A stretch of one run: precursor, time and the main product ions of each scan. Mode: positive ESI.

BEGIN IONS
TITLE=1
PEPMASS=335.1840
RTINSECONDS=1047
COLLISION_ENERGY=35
321.251 100
326.348 9
182.125 3
END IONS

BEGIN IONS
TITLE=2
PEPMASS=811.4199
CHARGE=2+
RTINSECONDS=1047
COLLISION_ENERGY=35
736.949 100
680.524 38
788.515 17
1165.555 16
666.439 15
722.996 13
679.911 11
1164.644 9
1222.592 9
793.635 7
1066.460 7
1166.526 6
738.043 5
727.774 4
728.564 4
1221.579 3
1065.419 3
681.345 3
995.504 3
789.558 2
671.506 2
308.171 2
END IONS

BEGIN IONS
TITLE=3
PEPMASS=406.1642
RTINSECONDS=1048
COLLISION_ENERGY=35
259.136 100
388.146 4
285.059 2
END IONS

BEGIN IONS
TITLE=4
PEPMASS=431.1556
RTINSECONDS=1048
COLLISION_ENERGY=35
413.005 100
255.028 33
339.087 31
163.132 22
237.236 16
395.249 14
261.173 13
416.803 10
421.339 7
369.211 6
401.876 6
321.109 6
262.967 5
340.423 5
299.056 4
411.196 4
404.299 4
354.817 4
301.139 4
422.336 4
135.077 3
284.076 3
264.775 3
376.954 3
341.336 3
338.004 3
386.424 3
213.173 3
END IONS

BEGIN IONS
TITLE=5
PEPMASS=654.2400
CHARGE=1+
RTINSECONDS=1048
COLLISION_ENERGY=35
330.238 100
478.295 61
636.171 46
492.144 33
323.111 25
457.459 25
556.924 21
617.649 20
608.025 18
595.912 18
507.271 18
545.813 17
620.948 17
548.709 13
442.305 12
264.970 12
282.211 11
474.287 11
521.484 11
637.742 11
420.412 10
566.327 10
622.164 10
219.172 10
627.138 10
444.155 9
454.832 8
571.539 8
END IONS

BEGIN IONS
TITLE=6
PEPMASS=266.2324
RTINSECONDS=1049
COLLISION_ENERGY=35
238.008 100
202.040 56
166.077 12
222.277 9
173.934 8
167.112 6
248.146 5
239.033 5
224.044 4
224.962 4
220.237 4
137.998 4
203.195 3
256.750 3
195.066 3
177.070 2
174.890 2
END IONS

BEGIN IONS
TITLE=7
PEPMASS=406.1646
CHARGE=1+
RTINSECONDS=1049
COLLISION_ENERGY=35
259.105 100
388.208 4
285.030 2
END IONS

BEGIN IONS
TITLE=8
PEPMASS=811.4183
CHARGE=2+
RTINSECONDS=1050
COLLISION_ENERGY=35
736.792 100
680.573 48
737.479 36
1165.538 21
679.943 17
788.388 16
666.252 11
722.843 11
794.040 10
1164.440 9
1066.461 8
1222.480 7
1166.564 6
1065.480 5
789.045 5
728.022 5
1221.478 5
793.333 4
723.450 4
1223.540 4
994.377 4
995.366 4
666.989 4
801.821 3
728.812 2
308.197 2
END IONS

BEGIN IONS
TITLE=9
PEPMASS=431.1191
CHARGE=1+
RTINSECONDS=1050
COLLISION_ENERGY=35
413.149 100
255.060 48
339.195 47
237.132 40
163.135 39
412.481 26
395.119 23
321.126 22
369.151 13
377.260 11
367.121 11
382.005 11
421.864 11
355.000 8
316.316 8
247.221 7
242.070 6
390.350 6
315.082 6
283.715 6
291.329 5
310.274 5
302.883 5
278.851 4
369.966 4
350.260 4
422.782 4
227.197 4
END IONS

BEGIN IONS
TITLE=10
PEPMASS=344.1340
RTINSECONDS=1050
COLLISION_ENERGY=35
165.087 100
147.059 71
309.032 13
182.058 9
180.095 8
327.395 3
END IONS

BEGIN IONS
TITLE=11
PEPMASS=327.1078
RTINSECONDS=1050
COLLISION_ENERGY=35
251.007 100
309.206 50
284.114 33
283.144 21
175.042 20
228.966 15
165.045 12
317.840 11
233.133 7
221.143 7
261.239 7
215.167 7
291.112 6
310.288 6
270.294 6
282.136 5
269.139 5
271.153 4
176.972 4
281.093 4
147.056 3
305.313 3
139.065 3
263.183 3
260.180 3
219.825 3
253.006 2
136.958 2
END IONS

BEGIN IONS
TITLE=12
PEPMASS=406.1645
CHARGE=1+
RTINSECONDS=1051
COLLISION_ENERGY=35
259.137 100
388.102 5
285.140 3
END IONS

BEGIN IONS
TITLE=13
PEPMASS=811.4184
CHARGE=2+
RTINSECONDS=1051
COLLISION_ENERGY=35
736.940 100
680.238 41
1165.509 14
788.301 13
666.204 13
680.962 12
723.068 11
1164.593 8
1222.544 7
1066.527 7
793.689 7
788.947 6
738.004 6
666.950 5
728.129 5
1065.609 5
1166.477 5
794.417 4
308.294 3
802.192 3
995.522 3
722.374 3
1221.575 3
1067.614 2
1223.613 2
END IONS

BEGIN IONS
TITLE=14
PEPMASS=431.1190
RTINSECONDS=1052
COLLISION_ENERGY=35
413.215 100
339.121 57
255.165 42
163.126 33
237.139 32
369.349 19
410.365 18
355.155 16
367.206 15
394.243 15
321.205 15
422.190 14
368.395 13
254.201 11
225.139 10
376.750 10
395.183 9
343.012 8
393.174 8
406.220 8
422.960 7
219.087 7
325.133 6
389.159 6
180.017 6
188.965 6
354.087 6
252.126 6
END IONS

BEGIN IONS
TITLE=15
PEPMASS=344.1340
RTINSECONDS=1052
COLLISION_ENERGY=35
165.063 100
147.076 70
308.921 16
180.041 11
182.047 7
327.300 4
END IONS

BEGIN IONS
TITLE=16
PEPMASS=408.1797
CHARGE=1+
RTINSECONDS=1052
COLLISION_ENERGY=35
279.100 100
262.057 32
261.156 16
162.120 12
333.285 6
390.173 5
260.295 2
159.150 2
259.133 2
END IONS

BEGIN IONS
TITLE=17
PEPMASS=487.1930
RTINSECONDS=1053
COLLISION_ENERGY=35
325.225 100
468.981 12
307.169 9
469.910 5
441.094 4
323.831 4
355.198 2
291.096 2
161.207 2
END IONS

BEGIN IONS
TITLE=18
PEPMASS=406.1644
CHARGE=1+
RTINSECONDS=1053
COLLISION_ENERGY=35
259.113 100
388.200 5
284.962 2
END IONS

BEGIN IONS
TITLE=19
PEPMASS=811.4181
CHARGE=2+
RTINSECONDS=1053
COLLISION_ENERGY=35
736.780 100
680.217 49
737.476 38
1165.512 22
681.024 16
666.239 12
788.325 12
722.762 11
793.649 10
1066.413 10
789.090 9
1164.551 9
1222.535 8
728.092 8
1166.473 7
723.492 7
667.112 4
995.368 4
801.832 4
1065.398 3
802.495 3
308.247 3
1221.591 3
994.363 3
794.307 3
456.260 3
1067.477 3
538.302 2
END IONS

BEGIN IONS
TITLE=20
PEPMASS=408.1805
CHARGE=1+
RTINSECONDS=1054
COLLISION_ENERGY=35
279.180 100
262.188 33
261.212 19
162.102 12
333.140 7
390.152 4
260.183 3
259.119 3
END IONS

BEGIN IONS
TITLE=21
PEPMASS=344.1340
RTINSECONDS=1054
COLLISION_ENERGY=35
165.068 100
147.075 73
309.100 16
181.990 12
180.174 11
327.043 5
276.103 5
326.231 2
END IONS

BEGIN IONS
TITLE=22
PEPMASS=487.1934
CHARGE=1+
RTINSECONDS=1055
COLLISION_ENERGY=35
325.178 100
307.227 8
441.103 6
469.243 5
468.574 4
306.034 3
289.264 2
451.346 2
270.202 2
163.069 2
END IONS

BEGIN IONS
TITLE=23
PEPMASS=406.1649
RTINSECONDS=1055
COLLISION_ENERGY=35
259.156 100
388.172 5
277.045 2
END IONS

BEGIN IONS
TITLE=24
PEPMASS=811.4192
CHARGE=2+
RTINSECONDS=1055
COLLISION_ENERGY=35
736.768 100
680.264 55
737.479 34
1165.533 20
680.952 18
788.426 16
666.194 15
722.794 14
793.894 12
1066.502 8
1222.518 8
1164.542 7
723.514 7
667.003 6
1166.614 6
789.182 5
1221.488 4
995.453 4
1223.606 3
727.756 3
1065.407 3
538.330 3
780.466 3
682.384 3
728.559 3
308.203 3
1137.421 2
END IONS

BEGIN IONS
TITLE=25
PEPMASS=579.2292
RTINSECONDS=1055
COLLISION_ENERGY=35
367.231 100
547.224 42
549.913 33
195.087 19
569.735 16
335.192 14
548.923 14
570.410 14
561.250 10
560.388 7
521.857 7
490.449 7
192.191 6
550.775 5
556.535 5
418.359 4
397.254 4
236.162 3
448.154 3
436.054 3
417.159 3
425.259 3
383.289 3
532.662 3
365.232 3
563.685 3
499.000 2
543.249 2
END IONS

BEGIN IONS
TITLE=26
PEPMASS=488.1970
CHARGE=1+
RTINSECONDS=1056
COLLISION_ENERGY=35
444.956 100
470.154 99
306.061 96
326.215 83
288.148 47
325.244 40
341.263 32
442.263 31
462.916 30
439.239 29
308.167 27
307.063 23
419.818 20
402.056 19
270.159 19
421.878 18
467.407 17
427.092 15
289.875 14
441.426 14
224.261 13
471.041 13
144.088 13
356.741 12
295.157 12
367.151 12
476.755 11
479.059 11
END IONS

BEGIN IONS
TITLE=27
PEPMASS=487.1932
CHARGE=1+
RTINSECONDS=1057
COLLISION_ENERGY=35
325.160 100
307.109 19
469.254 18
306.046 16
440.991 15
289.137 11
288.125 10
433.185 4
451.008 3
270.202 3
271.063 3
145.131 3
437.940 3
375.166 2
144.171 2
END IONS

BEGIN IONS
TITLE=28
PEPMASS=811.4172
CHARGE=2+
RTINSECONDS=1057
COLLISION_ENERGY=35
736.931 100
680.257 36
1165.466 18
788.564 15
680.953 11
666.517 10
723.103 9
1164.486 7
793.596 7
1222.495 6
802.089 5
1066.474 5
737.901 5
1166.527 4
665.877 4
794.345 4
995.527 3
1065.281 3
1221.553 3
727.889 3
1223.589 3
722.467 3
728.668 3
END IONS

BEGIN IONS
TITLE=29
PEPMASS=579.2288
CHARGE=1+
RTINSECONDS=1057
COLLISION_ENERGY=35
367.236 100
547.246 30
569.901 27
549.179 18
195.151 17
550.465 12
549.847 12
335.277 12
561.103 11
436.186 8
397.181 7
448.180 6
570.903 5
535.059 4
417.129 4
192.148 4
457.213 3
418.325 3
383.256 3
387.377 3
295.023 3
484.969 3
458.216 3
568.026 3
426.220 3
308.384 2
446.670 2
490.362 2
END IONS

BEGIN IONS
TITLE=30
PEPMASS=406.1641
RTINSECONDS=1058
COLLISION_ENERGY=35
259.122 100
388.120 9
277.025 4
285.052 2
END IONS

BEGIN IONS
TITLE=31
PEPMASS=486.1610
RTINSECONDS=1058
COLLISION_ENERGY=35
306.128 100
288.002 57
468.015 30
270.217 15
144.064 11
432.096 4
324.288 4
162.183 2
246.145 2
END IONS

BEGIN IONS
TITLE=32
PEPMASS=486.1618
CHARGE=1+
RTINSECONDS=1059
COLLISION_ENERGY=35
306.035 100
287.973 75
468.091 48
270.160 19
144.025 16
432.207 8
324.243 6
449.937 4
252.128 3
END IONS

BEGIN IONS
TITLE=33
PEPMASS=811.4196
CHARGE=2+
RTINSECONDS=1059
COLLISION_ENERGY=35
736.917 100
680.212 39
788.439 19
681.007 14
1165.492 14
793.814 8
722.821 8
666.223 8
1222.579 7
1164.484 6
737.917 6
1166.609 5
1066.443 5
666.989 5
728.113 5
1065.445 4
723.567 4
1221.638 4
802.159 3
995.466 3
994.360 2
308.318 2
END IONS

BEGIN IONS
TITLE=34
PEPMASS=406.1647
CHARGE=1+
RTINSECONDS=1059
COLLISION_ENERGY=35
259.101 100
388.102 11
277.063 6
END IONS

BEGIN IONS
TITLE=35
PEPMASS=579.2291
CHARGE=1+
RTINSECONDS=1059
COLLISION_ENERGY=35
367.215 100
547.363 29
569.810 22
549.898 21
335.298 16
549.174 13
195.061 10
561.318 9
397.230 7
307.274 5
418.337 4
436.167 4
448.448 4
550.814 3
546.663 3
555.456 3
485.940 3
521.163 3
557.421 3
515.332 3
527.802 3
416.993 3
338.034 3
570.717 3
434.487 2
398.281 2
END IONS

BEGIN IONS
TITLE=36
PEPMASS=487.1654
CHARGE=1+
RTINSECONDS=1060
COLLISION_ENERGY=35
469.194 100
307.049 85
441.013 69
306.140 52
287.889 51
288.954 46
163.102 34
325.281 27
451.112 16
144.165 15
404.843 14
270.261 11
433.142 11
271.155 10
473.455 6
418.409 5
396.297 5
335.037 5
358.124 5
478.439 4
421.301 4
339.142 4
470.200 4
462.351 4
291.001 4
431.284 3
455.304 3
334.016 3
END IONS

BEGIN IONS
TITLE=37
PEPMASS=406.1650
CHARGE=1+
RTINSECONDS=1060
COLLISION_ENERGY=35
259.130 100
388.121 11
277.102 6
313.064 2
284.984 2
END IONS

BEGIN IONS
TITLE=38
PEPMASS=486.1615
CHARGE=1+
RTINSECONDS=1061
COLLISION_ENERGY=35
306.028 100
288.136 60
467.970 41
270.187 13
144.102 10
432.175 7
324.266 7
450.195 5
162.155 4
163.070 3
252.297 3
228.229 2
END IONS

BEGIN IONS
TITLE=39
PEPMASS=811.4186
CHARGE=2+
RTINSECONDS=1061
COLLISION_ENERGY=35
736.902 100
680.178 39
1165.521 16
788.297 14
680.906 12
666.232 11
722.772 9
793.728 9
789.043 7
1222.539 6
1066.566 6
728.088 5
1164.489 5
1166.535 4
723.540 4
1221.656 4
737.944 3
802.243 3
667.018 3
1065.462 3
995.430 3
308.241 2
END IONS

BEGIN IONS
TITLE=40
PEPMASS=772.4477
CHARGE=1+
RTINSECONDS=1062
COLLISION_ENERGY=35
754.433 100
592.409 20
END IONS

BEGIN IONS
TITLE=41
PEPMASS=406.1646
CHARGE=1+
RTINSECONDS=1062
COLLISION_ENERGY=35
259.097 100
388.143 14
277.102 7
313.063 2
285.051 2
END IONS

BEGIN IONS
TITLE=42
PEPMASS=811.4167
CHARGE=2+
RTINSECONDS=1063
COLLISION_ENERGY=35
736.921 100
680.208 38
680.849 16
788.476 15
1165.541 14
1164.693 9
666.495 9
793.845 8
722.793 7
1222.592 6
728.232 6
1066.528 5
1166.554 5
1065.510 4
737.979 4
802.079 3
723.477 3
1221.592 3
1223.548 2
657.428 2
308.210 2
994.402 2
995.416 2
END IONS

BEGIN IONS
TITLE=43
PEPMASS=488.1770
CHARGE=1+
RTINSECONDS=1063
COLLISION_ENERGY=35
305.993 100
288.132 67
270.175 21
144.025 14
470.137 9
162.126 3
444.853 3
END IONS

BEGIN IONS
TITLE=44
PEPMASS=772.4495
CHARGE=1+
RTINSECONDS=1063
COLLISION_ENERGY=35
754.389 100
592.391 22
END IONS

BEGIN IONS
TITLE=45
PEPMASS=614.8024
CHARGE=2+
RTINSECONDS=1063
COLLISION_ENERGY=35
449.280 100
596.122 61
448.194 52
597.197 38
450.180 20
592.890 19
452.070 18
363.287 16
760.528 14
522.451 13
709.429 13
485.318 13
557.237 12
661.076 12
554.419 12
555.263 11
519.345 11
550.216 11
587.474 10
521.483 10
701.230 9
527.429 9
432.569 8
541.799 8
257.037 8
420.058 8
347.054 7
429.789 7
END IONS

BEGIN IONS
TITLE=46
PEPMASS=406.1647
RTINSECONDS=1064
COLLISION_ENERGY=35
259.110 100
388.133 13
277.120 9
END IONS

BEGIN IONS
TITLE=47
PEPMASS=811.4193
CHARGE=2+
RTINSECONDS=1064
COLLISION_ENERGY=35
736.911 100
680.512 50
1165.523 17
788.515 16
666.446 14
723.013 13
679.798 8
1066.461 6
1164.476 6
1222.525 6
793.558 6
737.941 5
802.175 5
794.239 5
1166.501 5
995.503 3
1221.449 3
728.562 3
1065.424 2
308.225 2
671.636 2
END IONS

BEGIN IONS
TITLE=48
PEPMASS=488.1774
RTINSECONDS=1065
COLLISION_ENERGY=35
306.029 100
288.021 74
270.193 22
144.111 16
470.191 12
444.858 5
162.077 4
399.153 4
367.302 3
252.126 2
445.675 2
463.013 2
END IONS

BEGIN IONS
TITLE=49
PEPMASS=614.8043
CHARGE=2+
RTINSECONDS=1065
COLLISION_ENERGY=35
449.285 100
596.373 40
448.411 30
597.376 21
640.791 21
550.145 20
525.178 18
751.551 18
452.167 16
483.527 16
482.879 15
598.303 15
347.310 14
464.865 13
555.548 13
416.118 13
450.324 11
390.994 11
446.104 10
528.023 10
533.512 9
339.112 9
363.175 9
434.155 8
357.206 8
463.736 8
553.755 8
432.463 8
END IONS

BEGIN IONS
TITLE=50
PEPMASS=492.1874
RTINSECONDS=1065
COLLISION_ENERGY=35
280.159 100
474.329 64
330.168 58
298.126 41
459.046 34
483.207 32
329.315 29
455.979 25
363.189 24
448.535 21
328.275 20
412.025 17
307.233 15
442.458 15
389.662 15
391.735 13
184.174 12
421.812 11
312.275 11
428.368 10
483.839 10
464.486 9
410.076 8
473.701 8
427.753 8
429.137 8
362.404 7
315.377 6
END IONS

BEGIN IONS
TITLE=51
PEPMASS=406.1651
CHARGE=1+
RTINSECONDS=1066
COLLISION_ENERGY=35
259.138 100
388.196 13
277.109 7
284.956 3
END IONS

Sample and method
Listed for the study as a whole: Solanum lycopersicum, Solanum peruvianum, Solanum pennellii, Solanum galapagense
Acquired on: LTQ-FT (Thermo Fisher Scientific)
Sample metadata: tissue: fruit; cultivar: LA3858; organism: Solanum peruvianum
Dataset: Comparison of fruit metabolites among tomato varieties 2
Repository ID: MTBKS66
